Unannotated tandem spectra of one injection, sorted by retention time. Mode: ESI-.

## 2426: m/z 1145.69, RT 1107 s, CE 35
460.91 2.16
675.20 3.77
809.62 2.23
882.08 2.38
937.32 2.09
975.35 3.65
1041.08 100.00
1042.04 7.87
1077.62 3.09
1081.34 12.84
1082.22 4.03
1097.20 8.07
1098.97 23.05
1100.02 6.83
1102.07 3.11
1108.53 2.16
1109.72 3.11
1116.78 8.52
1120.98 4.13
1128.50 7.84

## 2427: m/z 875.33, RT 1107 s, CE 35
524.96 2.09
625.84 5.52
668.10 10.94
710.11 28.66
727.22 10.51
727.84 100.00
728.88 2.96
828.72 98.88

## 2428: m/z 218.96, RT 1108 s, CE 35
160.88 100.00
161.93 5.40
172.87 2.26
174.97 3.16

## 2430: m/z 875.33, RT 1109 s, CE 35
625.54 3.37
668.17 10.77
709.91 25.20
727.80 100.00
828.80 90.33

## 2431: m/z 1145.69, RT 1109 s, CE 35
402.80 4.72
463.04 5.38
601.42 4.98
702.11 5.24
713.32 4.28
865.02 6.13
878.42 5.44
895.84 7.32
924.77 8.42
936.94 6.38
950.47 3.56
979.33 6.01
1035.60 8.65
1041.08 100.00
1064.69 3.61
1081.46 28.91
1097.33 4.28
1098.97 57.37
1099.96 4.17
1101.09 4.07
1111.57 7.79
1120.49 7.02

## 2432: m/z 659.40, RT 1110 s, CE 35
591.77 2.05
599.31 100.00
600.31 32.47
612.91 5.08

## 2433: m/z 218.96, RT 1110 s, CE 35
160.97 100.00
162.00 5.56
172.97 3.43
175.03 3.74

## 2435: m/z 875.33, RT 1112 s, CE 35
625.74 6.77
668.19 9.89
710.02 28.88
727.22 15.28
727.83 100.00
827.58 5.33
828.18 9.11
828.79 83.30
829.51 2.14

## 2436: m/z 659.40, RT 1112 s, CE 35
590.12 2.16
599.33 100.00
600.32 32.71
611.65 2.25
613.40 2.25

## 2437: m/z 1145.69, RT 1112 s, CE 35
460.92 5.86
530.87 8.14
733.03 5.67
735.34 7.01
803.74 6.84
806.16 9.01
825.16 6.23
857.15 10.24
879.33 6.64
901.57 8.98
1008.34 4.35
1040.88 71.44
1041.50 100.00
1052.86 5.18
1074.92 4.10
1081.30 28.54
1085.40 4.85
1097.94 30.93
1098.94 31.69
1101.46 5.81
1121.39 4.25
1125.16 7.35

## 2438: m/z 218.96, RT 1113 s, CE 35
160.88 100.00
161.96 5.34
172.91 3.66
174.97 3.41

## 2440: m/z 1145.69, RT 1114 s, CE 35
545.29 4.43
561.41 5.73
669.39 4.42
680.05 6.79
715.26 2.19
743.34 6.17
777.87 2.28
857.46 10.47
943.22 3.78
1007.35 6.46
1031.51 2.22
1041.20 100.00
1056.17 2.41
1064.52 3.42
1081.45 31.25
1089.25 9.56
1097.67 4.56
1099.19 35.01
1116.66 5.28
1124.47 4.44

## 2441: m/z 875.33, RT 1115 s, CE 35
625.88 4.24
668.07 6.06
710.02 20.10
727.80 100.00
828.67 81.69

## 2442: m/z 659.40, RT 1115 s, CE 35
599.31 100.00
600.41 35.82
611.92 3.25
612.86 3.69
614.01 2.71

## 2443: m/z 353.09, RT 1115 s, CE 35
173.08 2.10
179.00 4.99
191.00 100.00
192.00 6.76
294.88 2.40

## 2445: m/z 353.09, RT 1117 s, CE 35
173.00 2.07
179.07 5.05
191.00 100.00
192.07 8.41

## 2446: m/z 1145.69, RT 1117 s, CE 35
530.55 4.46
672.66 7.12
757.46 8.21
824.86 4.60
901.39 3.62
915.75 2.16
953.53 2.40
992.31 7.71
1041.19 100.00
1041.87 8.94
1051.78 5.87
1071.09 5.62
1073.10 2.32
1081.24 35.99
1098.96 31.64
1129.41 4.78

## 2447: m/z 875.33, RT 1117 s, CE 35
625.85 5.53
668.07 9.31
710.03 30.22
727.78 100.00
728.72 2.42
827.20 3.21
828.06 6.93
828.73 94.19

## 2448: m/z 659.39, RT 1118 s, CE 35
589.99 2.08
599.30 100.00
600.29 28.32
611.76 2.05
612.91 5.48

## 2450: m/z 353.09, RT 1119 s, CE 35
178.97 4.14
190.99 100.00
192.06 6.49

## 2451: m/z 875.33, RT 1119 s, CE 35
625.91 3.99
668.16 10.32
710.07 21.96
727.80 100.00
828.69 81.01

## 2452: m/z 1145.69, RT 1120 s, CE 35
329.08 2.84
463.00 5.08
631.09 2.56
793.43 3.49
857.54 6.21
876.66 6.97
937.11 3.11
962.47 5.53
996.24 11.40
1007.74 11.51
1019.02 3.20
1021.23 7.81
1030.98 4.35
1034.91 6.01
1041.13 100.00
1081.22 46.66
1097.36 22.94
1098.59 35.79
1099.25 28.05
1111.27 3.59
1126.14 7.03

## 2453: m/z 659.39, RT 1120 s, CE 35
599.29 100.00
600.29 32.40
611.92 3.47
612.96 6.41

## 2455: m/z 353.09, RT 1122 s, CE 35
178.98 5.32
190.95 100.00
192.05 6.27

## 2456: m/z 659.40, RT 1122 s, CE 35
591.06 2.49
599.30 100.00
600.36 39.43
611.89 4.42
612.87 8.71
613.83 2.52

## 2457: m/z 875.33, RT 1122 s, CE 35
625.72 5.07
668.17 11.06
710.05 25.29
727.84 100.00
828.70 92.33

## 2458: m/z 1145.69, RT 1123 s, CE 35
643.54 3.64
645.38 3.71
716.94 3.67
812.70 5.35
923.87 5.46
924.51 6.10
987.23 5.94
1007.70 8.15
1022.77 3.17
1029.33 6.23
1040.70 6.43
1041.34 100.00
1052.86 5.17
1064.20 13.61
1081.59 36.06
1096.78 22.31
1097.95 21.06
1099.16 30.40
1108.84 5.34
1111.78 3.44
1115.61 7.97
1127.76 5.73

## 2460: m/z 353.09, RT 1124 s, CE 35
179.03 3.62
191.02 100.00
192.00 6.57

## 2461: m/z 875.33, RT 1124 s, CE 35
625.63 4.43
668.12 10.22
710.06 23.13
727.85 100.00
828.69 90.77

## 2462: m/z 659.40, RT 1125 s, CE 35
590.01 2.82
599.28 100.00
600.33 29.91
612.10 3.13
612.91 7.01

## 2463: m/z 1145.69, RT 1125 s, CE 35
461.03 6.09
490.23 3.92
660.35 10.00
668.07 5.68
670.07 3.92
942.10 5.08
989.93 2.32
1041.07 100.00
1041.92 2.07
1051.85 6.65
1052.81 4.32
1055.05 10.33
1077.97 2.08
1081.38 15.88
1098.94 53.22
1102.53 2.36
1110.95 3.59
1122.01 9.92

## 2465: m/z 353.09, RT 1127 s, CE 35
179.06 3.88
190.97 100.00
192.01 5.72

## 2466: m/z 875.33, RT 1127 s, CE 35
625.77 3.59
668.16 10.88
709.93 24.60
727.86 100.00
828.14 13.21
828.87 77.69

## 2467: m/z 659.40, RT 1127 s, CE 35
589.85 2.79
599.28 100.00
600.30 35.96
611.97 3.80
612.90 8.10
613.92 2.05

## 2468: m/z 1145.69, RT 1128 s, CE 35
681.50 2.46
819.99 2.84
889.02 2.66
926.29 2.97
970.58 7.00
1025.73 2.92
1041.16 100.00
1081.38 17.15
1097.24 5.60
1098.79 22.05
1099.47 3.59
1101.96 4.57
1103.76 5.72
1113.57 4.86
1124.27 2.73
1125.88 5.12
1126.82 6.68
1128.32 8.47

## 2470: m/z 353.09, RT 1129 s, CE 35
179.03 4.44
190.99 100.00
191.99 6.90

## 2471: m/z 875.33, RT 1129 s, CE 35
625.80 3.41
668.18 8.33
709.98 23.69
727.84 100.00
828.25 16.61
828.93 70.36

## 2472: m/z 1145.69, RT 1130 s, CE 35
529.80 5.29
616.14 4.89
774.93 9.77
850.21 9.41
857.20 22.33
875.68 3.55
925.23 7.57
930.90 5.00
1002.12 8.86
1022.61 4.34
1029.50 4.71
1036.26 4.84
1038.77 4.87
1041.20 100.00
1041.96 4.70
1081.41 8.81
1095.68 3.74
1097.04 7.28
1099.11 34.79
1102.07 11.41
1122.13 7.85
1123.70 5.15

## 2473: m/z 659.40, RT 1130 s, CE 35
590.06 2.09
591.85 2.40
599.26 100.00
600.31 32.18
611.91 3.83
613.01 9.85

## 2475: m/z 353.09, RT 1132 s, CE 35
178.97 4.57
190.99 100.00
191.99 7.84

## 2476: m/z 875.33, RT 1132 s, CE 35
625.77 4.95
668.11 10.44
709.92 24.00
727.84 100.00
828.68 90.48

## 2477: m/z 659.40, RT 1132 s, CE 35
589.86 2.13
599.36 100.00
600.33 40.75
611.75 4.29
612.87 10.61
614.11 2.48

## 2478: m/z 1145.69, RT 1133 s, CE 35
395.05 4.03
792.29 5.25
803.70 6.32
857.01 4.30
878.61 2.72
902.60 4.11
998.94 2.39
1041.18 100.00
1048.21 4.21
1053.57 4.32
1063.18 10.47
1077.09 4.06
1081.60 14.90
1097.78 17.81
1099.06 49.22
1101.74 10.52
1110.25 5.81
1124.30 11.93
1125.30 2.90
1126.90 9.38
1127.74 4.90
1142.31 5.50

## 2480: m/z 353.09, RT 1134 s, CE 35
178.98 4.32
191.01 100.00
192.10 7.78

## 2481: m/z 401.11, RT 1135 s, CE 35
193.03 9.61
220.98 2.49
239.10 5.01
354.98 100.00
355.94 4.56

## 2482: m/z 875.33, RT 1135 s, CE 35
625.64 3.77
668.14 9.60
710.08 23.16
727.82 100.00
828.69 84.38

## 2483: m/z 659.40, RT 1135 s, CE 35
599.31 100.00
600.25 31.32
611.88 4.91
612.89 7.77
613.82 2.82

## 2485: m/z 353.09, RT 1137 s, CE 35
178.97 4.64
190.94 100.00
191.94 7.17

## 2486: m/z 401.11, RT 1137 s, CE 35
193.03 9.56
220.84 2.38
239.00 3.63
354.98 100.00
355.95 3.49

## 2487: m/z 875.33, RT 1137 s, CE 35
625.60 3.30
668.12 8.89
710.08 19.30
727.78 100.00
728.90 2.05
828.10 15.58
828.86 70.36

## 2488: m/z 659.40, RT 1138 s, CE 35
589.82 2.41
599.35 100.00
600.37 32.06
611.82 3.45
612.91 6.56
613.87 3.03

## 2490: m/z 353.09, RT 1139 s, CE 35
178.94 4.18
190.96 100.00
191.97 7.24

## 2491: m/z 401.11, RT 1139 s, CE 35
192.99 9.95
239.03 3.10
354.91 100.00
355.99 6.43

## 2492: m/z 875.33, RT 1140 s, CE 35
625.67 4.14
668.17 10.78
709.90 24.38
727.86 100.00
728.85 2.23
828.12 9.01
828.80 73.10

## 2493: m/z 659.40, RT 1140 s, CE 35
599.31 100.00
600.29 35.01
611.94 2.71
612.89 7.50
613.96 4.16

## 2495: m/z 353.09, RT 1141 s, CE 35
178.97 3.97
190.96 100.00
192.07 6.62

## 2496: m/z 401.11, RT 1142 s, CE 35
193.06 10.20
220.84 2.54
239.10 3.34
354.94 100.00
355.98 6.52

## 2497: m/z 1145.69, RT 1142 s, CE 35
503.94 3.35
595.28 8.89
612.00 7.81
790.26 3.75
791.25 6.79
841.14 5.09
857.22 19.81
917.23 3.15
923.80 11.96
924.81 10.38
1041.22 100.00
1052.95 3.24
1078.60 11.97
1081.51 35.86
1096.74 7.60
1098.99 29.79
1100.46 7.29
1101.38 2.91
1102.24 6.50
1108.29 8.68
1120.85 3.46
1126.37 4.87

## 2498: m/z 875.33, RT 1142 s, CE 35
625.77 3.20
668.10 6.90
710.06 15.73
727.82 100.00
827.25 2.17
828.72 86.47

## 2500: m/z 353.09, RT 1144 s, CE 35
178.99 4.23
191.02 100.00
192.08 6.80

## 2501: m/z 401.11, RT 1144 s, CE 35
193.09 10.91
220.97 2.72
239.10 5.13
354.99 100.00
356.05 7.50

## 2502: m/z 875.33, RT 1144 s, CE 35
625.82 6.55
668.05 11.27
709.50 2.73
710.11 22.72
727.81 100.00
828.16 14.50
828.80 74.80

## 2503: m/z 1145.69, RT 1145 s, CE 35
632.12 3.27
838.49 9.92
842.18 3.55
851.48 8.00
914.32 4.12
925.14 4.83
973.26 4.32
997.73 4.57
1030.40 3.61
1041.21 100.00
1052.57 4.86
1055.46 12.65
1074.55 4.58
1081.40 22.71
1087.07 3.27
1097.97 6.08
1098.84 45.87
1099.76 22.36
1103.42 8.70
1114.21 6.67
1125.60 6.17
1128.58 3.27
